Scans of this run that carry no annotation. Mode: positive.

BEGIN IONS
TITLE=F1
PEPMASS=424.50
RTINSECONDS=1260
387.320 43
401.302 42
403.320 35
405.335 49
413.305 100
414.303 78
415.292 56
417.303 38
419.317 48
421.335 38
END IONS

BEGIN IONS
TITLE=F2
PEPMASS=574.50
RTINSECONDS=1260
550.624 28
551.367 27
555.351 30
557.375 100
558.375 36
559.394 100
560.397 43
561.409 48
562.418 26
571.338 36
END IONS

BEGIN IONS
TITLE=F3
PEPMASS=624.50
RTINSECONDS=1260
355.073 53
603.410 45
604.383 48
610.189 100
611.186 65
611.325 52
612.182 47
614.480 84
617.383 49
619.396 49
END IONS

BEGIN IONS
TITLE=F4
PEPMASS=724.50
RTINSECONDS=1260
184.073 21
467.374 11
503.314 19
547.330 12
702.535 100
703.541 65
704.538 25
708.468 12
717.477 12
718.511 13
END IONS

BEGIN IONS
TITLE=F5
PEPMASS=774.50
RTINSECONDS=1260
184.075 22
309.281 24
751.557 37
752.548 30
753.466 22
758.231 30
759.233 20
760.214 27
767.492 100
768.497 54
END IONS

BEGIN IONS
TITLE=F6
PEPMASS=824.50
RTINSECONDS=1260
309.282 49
804.538 40
805.044 40
805.568 43
807.529 29
811.525 100
812.543 46
813.580 28
814.572 35
818.541 33
END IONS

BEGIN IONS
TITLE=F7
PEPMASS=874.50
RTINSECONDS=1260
851.536 67
855.539 96
859.533 46
860.670 42
861.456 49
861.547 54
863.448 44
870.566 100
871.083 45
871.572 36
END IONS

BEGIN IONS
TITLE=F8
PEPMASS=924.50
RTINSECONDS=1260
525.295 50
541.271 49
902.532 75
903.537 64
904.471 50
905.500 72
913.528 51
914.017 54
921.990 100
922.661 73
END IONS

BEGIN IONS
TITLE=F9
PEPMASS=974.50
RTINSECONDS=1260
505.320 62
509.375 56
513.356 88
543.285 69
952.640 73
955.550 55
964.720 92
965.516 63
966.660 100
971.630 53
END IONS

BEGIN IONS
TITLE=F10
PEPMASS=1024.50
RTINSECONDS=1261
531.356 100
543.276 89
547.332 87
549.356 71
563.315 94
569.316 90
571.330 89
573.355 68
575.366 77
597.356 68
END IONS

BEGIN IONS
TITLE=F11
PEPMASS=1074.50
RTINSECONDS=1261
571.334 43
1051.703 43
1052.591 41
1053.649 72
1055.620 43
1057.674 84
1059.676 100
1060.689 36
1061.705 38
1064.686 38
END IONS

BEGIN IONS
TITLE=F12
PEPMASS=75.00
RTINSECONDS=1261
53.003 19
53.039 6
58.029 6
58.065 5
59.050 100
60.048 7
61.028 15
65.038 4
69.046 14
70.064 8
END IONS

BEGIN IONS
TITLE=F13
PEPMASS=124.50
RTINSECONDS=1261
59.049 100
59.072 22
65.038 48
72.080 27
73.065 26
77.038 26
108.081 29
118.086 94
121.030 26
122.095 25
END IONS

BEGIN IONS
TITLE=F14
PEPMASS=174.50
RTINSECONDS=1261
73.065 13
91.055 13
93.069 16
102.093 12
131.083 13
135.109 23
149.022 48
155.079 12
157.093 18
158.154 100
END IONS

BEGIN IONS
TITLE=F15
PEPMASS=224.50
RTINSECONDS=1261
91.053 17
105.068 15
121.099 16
129.069 15
149.022 71
205.159 100
206.162 21
207.172 16
219.177 16
220.180 25
END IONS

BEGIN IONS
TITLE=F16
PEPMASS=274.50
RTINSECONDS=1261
57.070 3
67.055 4
81.071 5
121.029 4
135.118 3
149.024 100
150.027 11
205.086 7
251.197 4
256.300 5
END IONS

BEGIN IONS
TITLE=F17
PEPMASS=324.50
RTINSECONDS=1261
147.081 95
151.097 87
253.218 100
277.218 70
285.241 78
295.249 65
304.303 94
311.239 81
317.113 64
319.284 74
END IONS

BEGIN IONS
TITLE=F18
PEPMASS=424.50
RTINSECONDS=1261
377.304 41
387.322 44
401.308 39
403.325 40
405.330 43
413.303 100
414.305 69
415.312 84
419.316 43
421.333 50
END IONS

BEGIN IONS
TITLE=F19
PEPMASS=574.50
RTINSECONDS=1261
551.355 51
555.353 38
557.373 100
558.378 39
559.394 97
560.397 47
561.403 37
563.314 39
569.308 39
571.335 39
END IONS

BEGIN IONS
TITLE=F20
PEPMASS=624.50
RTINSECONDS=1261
355.072 51
601.383 49
603.404 49
604.386 57
605.410 70
610.187 96
611.185 54
613.329 58
614.483 100
615.479 54
END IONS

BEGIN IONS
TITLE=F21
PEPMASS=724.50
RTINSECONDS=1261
184.075 19
503.311 18
547.334 12
702.539 100
703.550 53
704.563 15
707.503 14
712.418 10
718.506 11
719.500 12
END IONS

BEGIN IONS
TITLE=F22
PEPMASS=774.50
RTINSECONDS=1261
184.070 22
751.562 31
752.549 23
753.502 26
758.220 25
758.544 22
761.562 19
767.495 100
768.489 61
769.492 17
END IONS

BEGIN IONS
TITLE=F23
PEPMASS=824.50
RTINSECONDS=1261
309.281 35
803.446 18
804.537 45
808.540 21
810.494 25
811.518 100
812.526 29
813.524 45
815.558 23
822.562 19
END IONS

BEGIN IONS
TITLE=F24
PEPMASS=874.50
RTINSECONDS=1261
676.400 59
851.567 61
854.559 61
855.535 100
859.528 94
864.514 61
866.515 75
871.091 61
872.525 75
874.508 81
END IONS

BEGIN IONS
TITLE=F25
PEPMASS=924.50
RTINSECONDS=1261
493.285 49
503.311 60
525.302 55
529.326 59
901.547 53
905.490 63
908.264 53
919.546 52
922.011 100
922.675 63
END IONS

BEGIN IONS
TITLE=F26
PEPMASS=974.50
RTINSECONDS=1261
503.313 40
505.319 40
513.354 44
523.328 45
525.317 82
531.366 62
541.262 72
569.337 46
964.714 100
970.538 40
END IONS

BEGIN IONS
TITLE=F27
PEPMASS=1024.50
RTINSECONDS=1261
547.337 81
553.335 63
567.307 60
571.329 62
1001.607 73
1004.649 57
1006.604 57
1013.657 72
1015.655 84
1017.687 100
END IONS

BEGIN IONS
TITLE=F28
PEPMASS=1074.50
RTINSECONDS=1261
585.308 63
613.321 63
625.279 58
1052.732 82
1057.674 96
1060.689 100
1063.718 81
1064.597 69
1066.589 87
1068.561 59
END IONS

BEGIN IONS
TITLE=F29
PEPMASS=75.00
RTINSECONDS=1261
53.002 11
58.028 6
59.050 100
60.055 4
61.030 5
61.044 4
65.035 7
69.045 10
70.065 4
72.080 4
END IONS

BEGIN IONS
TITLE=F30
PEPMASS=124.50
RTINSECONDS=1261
58.065 52
59.049 100
65.038 64
73.064 40
77.038 25
91.052 28
108.079 30
118.085 90
121.026 37
122.094 26
END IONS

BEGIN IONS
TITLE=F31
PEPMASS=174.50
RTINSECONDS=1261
73.064 17
102.089 14
105.067 17
135.099 22
149.022 60
157.088 15
158.097 13
158.152 100
161.092 16
163.117 15
END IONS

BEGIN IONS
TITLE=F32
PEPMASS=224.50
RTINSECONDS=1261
93.069 15
145.101 16
149.022 100
159.065 25
163.148 14
177.054 18
205.156 84
217.107 18
219.174 19
220.183 30
END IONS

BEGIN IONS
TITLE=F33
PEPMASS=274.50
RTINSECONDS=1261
57.071 4
81.070 3
121.029 3
149.024 100
150.028 11
205.087 7
251.199 4
256.301 6
263.240 3
270.279 5
END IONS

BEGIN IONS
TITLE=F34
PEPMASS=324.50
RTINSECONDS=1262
133.097 57
151.096 100
253.220 85
277.219 69
285.246 62
301.139 80
304.302 93
307.247 72
317.117 72
319.276 84
END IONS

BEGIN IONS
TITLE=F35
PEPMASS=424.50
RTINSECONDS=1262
357.277 61
375.294 51
387.322 64
401.308 50
403.325 52
405.333 63
413.307 93
414.302 79
415.293 100
419.313 54
END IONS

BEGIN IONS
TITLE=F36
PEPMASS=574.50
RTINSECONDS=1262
551.353 43
555.350 33
557.371 97
558.373 43
559.394 100
560.397 34
561.405 40
562.418 36
569.309 33
571.339 35
END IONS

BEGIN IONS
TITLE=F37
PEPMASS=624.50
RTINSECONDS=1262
355.070 54
601.386 55
603.406 61
604.391 69
605.400 78
610.182 87
611.325 90
613.327 76
614.483 100
615.482 56
END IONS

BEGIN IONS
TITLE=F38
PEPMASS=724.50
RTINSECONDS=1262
184.075 20
503.309 18
702.543 100
703.388 15
703.546 62
704.553 14
707.500 13
709.427 15
717.470 14
718.512 15
END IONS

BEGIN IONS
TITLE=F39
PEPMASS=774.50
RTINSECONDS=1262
184.074 19
751.552 20
758.230 18
761.522 16
762.576 21
766.511 19
767.490 100
768.503 43
769.505 28
771.500 20
END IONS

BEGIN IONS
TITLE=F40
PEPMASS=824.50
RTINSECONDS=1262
184.074 33
309.285 39
568.529 28
804.534 60
805.036 50
810.588 27
811.526 100
812.527 45
813.520 45
814.527 35
END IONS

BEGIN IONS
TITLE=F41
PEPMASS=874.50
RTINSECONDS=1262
477.297 46
855.542 93
856.542 80
857.545 77
858.570 61
867.527 52
869.490 58
870.558 96
871.069 49
871.558 100
END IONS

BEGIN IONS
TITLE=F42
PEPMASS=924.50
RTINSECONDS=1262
525.289 90
907.498 76
913.512 83
914.026 100
914.509 81
915.096 93
919.487 91
921.560 79
922.017 84
922.639 74
END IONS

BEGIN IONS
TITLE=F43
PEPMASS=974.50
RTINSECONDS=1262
505.336 56
525.292 74
529.335 68
543.286 68
553.346 62
569.315 69
952.657 54
955.557 56
964.722 100
965.709 70
END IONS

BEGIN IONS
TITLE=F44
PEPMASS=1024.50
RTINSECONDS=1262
529.307 63
563.311 62
567.281 65
569.305 78
1006.590 59
1013.629 83
1014.602 63
1015.623 73
1017.607 100
1017.666 62
END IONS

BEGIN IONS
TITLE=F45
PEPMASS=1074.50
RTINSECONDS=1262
571.320 92
595.341 79
597.342 77
599.340 100
613.318 93
1051.649 83
1057.522 74
1058.678 94
1065.652 86
1069.673 87
END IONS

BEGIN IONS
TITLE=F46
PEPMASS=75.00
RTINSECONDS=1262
53.003 12
53.038 7
55.055 4
59.049 100
60.050 7
60.082 6
61.029 7
69.044 14
70.065 5
72.044 4
END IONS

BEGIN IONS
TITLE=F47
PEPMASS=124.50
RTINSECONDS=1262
58.065 20
59.048 100
65.037 37
73.065 26
77.039 19
93.056 20
108.080 22
118.084 62
121.029 26
122.096 20
END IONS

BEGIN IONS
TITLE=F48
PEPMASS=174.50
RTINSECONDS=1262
79.054 15
91.055 15
107.084 15
135.103 23
149.026 56
157.091 20
158.099 22
158.156 100
159.156 16
162.120 16
END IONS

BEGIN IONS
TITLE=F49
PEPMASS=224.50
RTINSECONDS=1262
67.055 23
93.071 28
145.102 23
149.024 99
171.104 25
177.057 24
205.159 100
206.161 21
217.109 20
220.184 42
END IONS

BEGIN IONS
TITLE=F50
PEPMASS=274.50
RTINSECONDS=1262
57.071 3
67.055 2
81.070 3
121.030 3
149.025 100
150.029 13
201.046 2
205.089 7
256.298 4
270.280 5
END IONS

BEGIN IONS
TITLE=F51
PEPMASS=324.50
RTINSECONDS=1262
133.094 76
147.078 77
151.098 97
253.215 91
277.215 94
285.247 74
304.302 100
309.237 71
317.119 57
319.276 71
END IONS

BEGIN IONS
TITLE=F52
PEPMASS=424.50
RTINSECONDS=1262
357.280 52
375.294 49
387.325 52
403.322 47
405.334 47
413.226 37
413.308 54
414.304 57
415.288 100
421.339 39
END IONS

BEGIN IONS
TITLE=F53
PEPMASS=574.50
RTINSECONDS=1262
551.343 39
557.370 87
558.370 34
559.396 100
560.399 38
561.405 31
562.413 30
567.287 33
569.306 33
571.334 43
END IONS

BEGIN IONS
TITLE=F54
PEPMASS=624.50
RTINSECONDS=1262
355.073 51
603.405 48
604.389 49
605.415 46
610.189 76
611.190 48
611.336 62
613.332 48
614.484 100
615.475 49
END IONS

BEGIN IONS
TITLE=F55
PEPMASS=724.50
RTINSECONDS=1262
184.075 24
503.308 24
701.424 14
702.420 12
702.540 100
703.433 13
703.545 55
704.543 20
716.473 11
722.475 15
END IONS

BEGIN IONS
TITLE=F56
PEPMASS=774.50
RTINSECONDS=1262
184.073 25
751.548 33
752.499 27
758.235 21
760.534 37
761.555 21
767.493 100
768.493 42
769.491 32
770.509 22
END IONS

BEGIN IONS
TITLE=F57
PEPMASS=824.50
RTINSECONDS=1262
309.279 60
804.534 61
805.028 53
809.489 46
810.540 48
811.515 100
812.518 52
813.527 48
817.559 46
822.536 44
END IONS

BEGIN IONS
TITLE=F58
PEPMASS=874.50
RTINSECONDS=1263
851.765 41
855.549 100
858.553 39
861.543 59
866.508 59
869.520 76
870.563 79
871.072 47
871.560 77
872.538 59
END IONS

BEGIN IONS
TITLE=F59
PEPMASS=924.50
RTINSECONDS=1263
521.270 83
525.299 85
543.295 70
901.560 68
904.044 70
905.488 100
907.531 75
919.604 94
922.046 76
922.671 74
END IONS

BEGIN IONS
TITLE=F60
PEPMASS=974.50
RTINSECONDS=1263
515.252 100
527.312 71
529.343 75
534.384 71
541.279 91
543.283 78
587.295 71
963.628 76
965.953 80
966.563 72
END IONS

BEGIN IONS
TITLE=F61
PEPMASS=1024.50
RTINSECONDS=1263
527.303 58
541.275 64
551.313 66
569.307 100
585.292 71
1009.652 79
1010.631 65
1017.616 72
1017.702 69
1019.622 81
END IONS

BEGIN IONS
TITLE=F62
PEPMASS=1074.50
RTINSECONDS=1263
591.276 88
611.316 71
613.331 66
1051.711 68
1053.691 63
1057.625 68
1063.722 77
1068.620 100
1069.713 64
1071.635 68
END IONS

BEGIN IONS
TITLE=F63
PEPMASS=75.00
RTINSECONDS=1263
51.024 8
53.000 16
53.037 9
55.053 8
59.048 100
60.050 11
61.028 10
65.037 4
69.044 13
70.063 9
END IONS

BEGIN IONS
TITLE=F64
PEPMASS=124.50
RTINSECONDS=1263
58.064 53
59.048 100
65.038 48
73.064 62
91.054 23
93.058 25
118.084 72
119.083 22
120.082 28
121.027 44
END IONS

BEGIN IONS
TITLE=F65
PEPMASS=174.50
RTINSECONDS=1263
73.066 22
117.065 17
135.108 22
149.024 46
152.143 16
157.091 14
158.102 17
158.156 100
159.159 21
162.115 16
END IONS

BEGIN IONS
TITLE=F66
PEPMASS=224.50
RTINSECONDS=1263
93.071 16
119.084 19
129.068 17
145.100 22
149.023 83
159.065 17
205.159 100
206.160 20
207.171 17
220.182 30
END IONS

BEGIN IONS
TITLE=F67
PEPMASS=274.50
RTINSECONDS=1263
57.070 3
81.070 3
95.085 3
121.028 3
149.023 100
150.027 12
205.087 7
251.200 2
256.300 5
270.277 5
END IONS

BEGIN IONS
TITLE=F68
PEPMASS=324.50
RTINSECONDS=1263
139.004 87
151.099 100
253.217 93
277.217 80
301.138 79
304.298 84
305.133 81
309.248 94
319.274 90
321.237 82
END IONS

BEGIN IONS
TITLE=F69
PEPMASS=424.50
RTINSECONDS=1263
357.282 51
375.295 54
387.326 36
403.333 44
405.331 45
413.227 37
413.315 47
414.305 44
415.291 100
419.318 36
END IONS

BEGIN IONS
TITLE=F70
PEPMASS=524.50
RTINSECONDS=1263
475.383 60
491.376 56
493.392 66
501.395 88
503.316 100
505.332 96
507.354 82
509.382 67
515.373 60
519.405 71
END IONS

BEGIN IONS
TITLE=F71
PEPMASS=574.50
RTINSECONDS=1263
537.413 30
551.353 41
555.354 35
557.369 80
558.369 33
559.395 100
560.401 45
561.414 34
569.304 34
571.335 41
END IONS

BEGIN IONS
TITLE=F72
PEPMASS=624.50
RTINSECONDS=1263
603.405 54
605.406 52
609.307 54
610.185 74
611.189 51
611.322 66
613.331 83
614.482 100
615.485 54
617.373 52
END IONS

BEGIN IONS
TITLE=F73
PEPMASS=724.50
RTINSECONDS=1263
133.085 12
184.073 19
503.313 16
701.388 16
702.540 100
703.545 47
704.541 15
705.419 13
707.490 15
717.460 12
END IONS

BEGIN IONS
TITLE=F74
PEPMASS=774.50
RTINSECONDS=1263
751.554 29
753.490 23
758.225 23
759.233 25
760.562 32
762.589 27
767.497 100
768.496 43
769.497 28
770.511 27
END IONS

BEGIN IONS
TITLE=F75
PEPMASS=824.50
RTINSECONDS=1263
309.280 71
453.238 43
566.515 44
802.548 42
804.533 80
805.047 53
811.528 100
812.543 63
813.515 54
821.493 44
END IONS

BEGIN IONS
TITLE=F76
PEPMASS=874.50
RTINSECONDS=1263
469.213 76
855.547 100
856.542 55
857.575 80
859.506 66
861.479 75
867.506 46
869.498 50
870.571 53
872.632 45
END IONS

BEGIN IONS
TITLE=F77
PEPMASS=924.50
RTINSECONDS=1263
525.300 100
527.318 71
541.269 74
543.286 84
553.322 71
900.561 73
905.505 71
911.503 89
915.587 100
922.035 85
END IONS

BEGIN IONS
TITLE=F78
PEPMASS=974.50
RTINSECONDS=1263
505.335 65
525.300 50
529.328 59
531.339 100
545.321 50
547.329 45
565.290 45
569.311 55
958.621 67
959.596 53
END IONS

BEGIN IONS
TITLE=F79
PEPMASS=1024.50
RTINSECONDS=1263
531.364 69
535.335 68
545.330 67
553.325 72
1003.596 89
1005.633 100
1006.598 69
1009.662 88
1010.598 95
1017.720 86
END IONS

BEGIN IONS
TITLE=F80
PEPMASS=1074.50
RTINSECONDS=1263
567.287 60
575.384 78
585.296 63
613.323 59
1051.597 59
1061.699 81
1062.694 88
1063.681 63
1065.699 100
1067.651 81
END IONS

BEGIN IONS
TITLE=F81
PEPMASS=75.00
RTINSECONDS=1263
53.001 10
53.037 7
58.067 3
59.048 100
60.049 10
61.028 10
63.999 3
69.045 15
70.064 3
73.064 3
END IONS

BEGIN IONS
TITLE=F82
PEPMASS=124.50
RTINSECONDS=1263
58.065 75
59.048 100
65.040 69
73.063 47
77.040 35
91.054 40
108.080 31
118.085 93
121.027 48
122.093 50
END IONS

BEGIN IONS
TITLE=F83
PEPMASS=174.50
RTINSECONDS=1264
73.065 23
105.072 19
135.046 28
135.104 28
149.025 59
158.099 22
158.155 100
162.114 18
163.040 21
163.127 26
END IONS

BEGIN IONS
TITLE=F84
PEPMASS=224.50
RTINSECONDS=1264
129.067 18
133.100 18
145.099 23
149.022 86
159.062 26
205.158 100
206.161 22
217.110 23
219.173 27
220.181 37
END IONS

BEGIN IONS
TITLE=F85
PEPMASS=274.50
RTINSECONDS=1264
57.069 3
81.068 2
95.084 3
121.026 3
149.022 100
150.026 15
201.044 2
205.086 7
256.300 3
270.283 4
END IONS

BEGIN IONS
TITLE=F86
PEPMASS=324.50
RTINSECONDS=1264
133.103 47
139.003 47
147.080 51
151.097 53
277.217 70
285.232 50
304.299 100
307.259 46
310.236 47
319.279 64
END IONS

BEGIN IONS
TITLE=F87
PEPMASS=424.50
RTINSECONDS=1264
357.281 61
375.293 55
403.326 44
405.340 42
413.224 48
413.303 44
414.306 49
415.285 100
419.316 35
421.340 44
END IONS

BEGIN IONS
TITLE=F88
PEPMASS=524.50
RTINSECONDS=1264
475.379 65
491.374 69
493.387 67
501.392 92
503.315 100
505.329 91
507.351 72
509.379 68
513.356 60
519.401 84
END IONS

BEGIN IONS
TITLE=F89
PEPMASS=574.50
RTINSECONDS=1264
551.358 37
553.331 34
555.349 46
557.368 85
558.369 29
559.396 100
560.404 38
561.409 31
569.305 38
571.336 42
END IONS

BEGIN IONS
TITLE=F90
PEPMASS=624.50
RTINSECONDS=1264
355.072 46
604.392 51
605.404 54
610.185 85
611.186 61
611.339 64
613.325 52
614.491 100
615.473 57
619.412 44
END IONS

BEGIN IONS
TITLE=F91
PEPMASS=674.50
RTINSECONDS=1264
459.280 27
658.516 100
659.385 23
659.510 42
661.412 25
663.428 45
664.437 28
665.439 35
667.407 21
669.420 17
END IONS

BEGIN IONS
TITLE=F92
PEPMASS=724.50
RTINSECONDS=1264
184.074 25
503.317 15
701.404 16
702.540 100
703.544 57
704.555 29
705.542 15
706.511 12
708.480 12
709.424 11
END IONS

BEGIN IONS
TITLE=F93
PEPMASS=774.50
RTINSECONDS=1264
184.072 32
758.225 26
759.217 24
760.222 24
760.579 28
767.493 100
768.488 29
769.496 33
770.495 20
770.542 25
END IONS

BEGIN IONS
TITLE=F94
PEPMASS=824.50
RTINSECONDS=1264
309.280 29
453.237 32
804.543 52
805.029 34
810.555 34
811.524 100
812.508 29
812.606 33
813.540 34
815.576 31
END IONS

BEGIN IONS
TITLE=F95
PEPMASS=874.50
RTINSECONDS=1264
469.203 100
850.562 89
855.551 87
856.551 83
858.601 76
859.507 84
864.497 71
867.614 78
868.531 93
870.555 80
END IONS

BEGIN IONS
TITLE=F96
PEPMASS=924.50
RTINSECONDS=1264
491.193 75
517.279 74
525.294 97
529.333 86
543.286 70
545.314 100
551.323 73
553.337 79
911.560 72
921.616 70
END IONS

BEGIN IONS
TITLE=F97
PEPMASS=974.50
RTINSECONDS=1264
503.311 82
507.344 69
525.295 100
543.292 75
547.296 71
567.289 94
954.562 82
964.681 74
965.471 90
965.698 92
END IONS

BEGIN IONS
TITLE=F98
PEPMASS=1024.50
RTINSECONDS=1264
543.298 92
569.320 92
575.382 75
597.334 82
1007.595 100
1017.486 73
1017.650 75
1019.577 73
1020.668 80
1021.704 78
END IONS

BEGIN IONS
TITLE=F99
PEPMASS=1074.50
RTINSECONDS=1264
615.344 68
1052.707 79
1053.588 81
1057.676 90
1058.691 78
1060.687 100
1061.667 69
1064.659 78
1065.660 84
1066.662 82
END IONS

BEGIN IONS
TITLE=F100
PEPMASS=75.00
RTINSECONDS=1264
53.002 12
53.037 5
58.031 4
59.049 100
60.049 6
60.079 3
61.029 11
69.045 10
70.066 7
73.063 4
END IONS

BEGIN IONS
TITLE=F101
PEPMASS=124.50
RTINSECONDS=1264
58.066 49
59.049 100
65.038 60
72.082 31
73.066 53
77.038 40
91.055 30
93.060 32
118.087 92
121.030 41
END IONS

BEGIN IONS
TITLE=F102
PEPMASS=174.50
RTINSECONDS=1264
73.063 19
105.068 14
128.061 15
135.041 15
135.106 16
149.021 45
158.099 15
158.152 100
162.109 15
163.037 14
END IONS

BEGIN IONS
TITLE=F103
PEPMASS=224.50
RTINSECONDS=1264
81.070 19
91.053 20
149.022 100
159.062 19
177.126 19
205.158 81
206.160 20
217.109 22
219.178 19
220.179 31
END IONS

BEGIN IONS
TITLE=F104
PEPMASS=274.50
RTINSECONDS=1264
57.070 3
95.085 2
121.028 4
149.024 100
150.027 12
205.086 6
251.202 3
254.248 2
256.299 5
270.280 7
END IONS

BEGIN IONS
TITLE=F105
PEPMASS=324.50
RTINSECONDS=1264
81.068 43
95.084 49
139.002 47
147.079 62
151.098 71
253.218 43
277.214 65
285.235 49
304.299 100
319.279 69
END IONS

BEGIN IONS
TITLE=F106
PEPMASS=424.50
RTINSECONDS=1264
333.280 40
357.281 67
375.296 59
387.325 40
403.328 44
405.338 47
413.226 50
413.311 39
414.304 45
415.287 100
END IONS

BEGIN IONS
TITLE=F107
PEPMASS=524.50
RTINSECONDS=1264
475.384 67
493.390 73
501.395 100
503.316 93
505.328 98
507.356 82
509.379 69
513.354 71
515.373 70
519.405 86
END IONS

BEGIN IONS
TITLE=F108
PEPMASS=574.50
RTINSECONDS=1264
519.407 31
551.362 34
555.355 36
557.372 73
558.375 32
559.399 100
560.403 46
561.408 34
569.312 34
571.338 35
END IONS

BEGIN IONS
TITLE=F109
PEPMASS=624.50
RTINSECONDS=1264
355.073 57
604.389 66
605.399 64
610.188 77
611.187 52
611.339 54
612.185 45
613.331 73
614.487 100
615.483 50
END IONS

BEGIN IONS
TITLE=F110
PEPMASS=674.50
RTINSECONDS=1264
459.282 31
653.427 18
658.512 100
659.511 53
661.414 35
663.432 34
664.442 28
665.435 35
667.434 24
671.424 19
END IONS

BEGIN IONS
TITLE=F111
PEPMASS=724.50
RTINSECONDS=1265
184.072 29
503.306 18
701.397 17
702.535 100
703.543 80
704.552 18
707.503 23
708.485 18
716.483 16
718.514 17
END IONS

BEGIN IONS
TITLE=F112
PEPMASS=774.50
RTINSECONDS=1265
184.070 38
751.549 32
752.527 30
753.493 38
760.525 33
761.572 28
767.490 100
768.492 60
769.483 35
770.505 33
END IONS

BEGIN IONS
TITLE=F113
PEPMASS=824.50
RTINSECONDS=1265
309.282 39
453.242 35
801.552 45
804.542 73
805.540 45
811.530 67
812.541 56
813.518 100
814.581 33
815.551 48
END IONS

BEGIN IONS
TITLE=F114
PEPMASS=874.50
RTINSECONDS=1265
469.211 68
479.262 52
499.282 62
851.553 59
855.537 82
856.570 100
857.537 76
859.555 50
869.501 72
870.546 88
END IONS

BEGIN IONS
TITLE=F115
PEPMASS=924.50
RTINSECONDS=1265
525.304 85
531.335 100
543.281 82
551.313 86
553.320 81
555.350 84
901.562 80
909.570 83
913.609 83
922.685 93
END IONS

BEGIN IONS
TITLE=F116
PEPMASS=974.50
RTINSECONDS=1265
503.319 76
505.327 100
507.364 68
527.304 94
529.323 86
531.355 89
569.304 64
571.333 63
964.698 80
971.580 63
END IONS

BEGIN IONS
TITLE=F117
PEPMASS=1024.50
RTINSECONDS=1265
513.340 75
541.277 77
553.322 87
567.291 100
569.304 99
587.305 80
1003.588 84
1005.634 82
1011.579 88
1021.623 97
END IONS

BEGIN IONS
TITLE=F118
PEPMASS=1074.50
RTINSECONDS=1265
569.312 73
597.361 70
613.344 79
1053.677 74
1055.638 97
1057.671 100
1058.602 93
1063.669 85
1065.744 71
1067.643 75
END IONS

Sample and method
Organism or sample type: Homo sapiens
MS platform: TripleTOF 5600+
This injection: clinical group: NASH with hepatocellular carcinoma; material: serum; method: SWATH positive mode
Title: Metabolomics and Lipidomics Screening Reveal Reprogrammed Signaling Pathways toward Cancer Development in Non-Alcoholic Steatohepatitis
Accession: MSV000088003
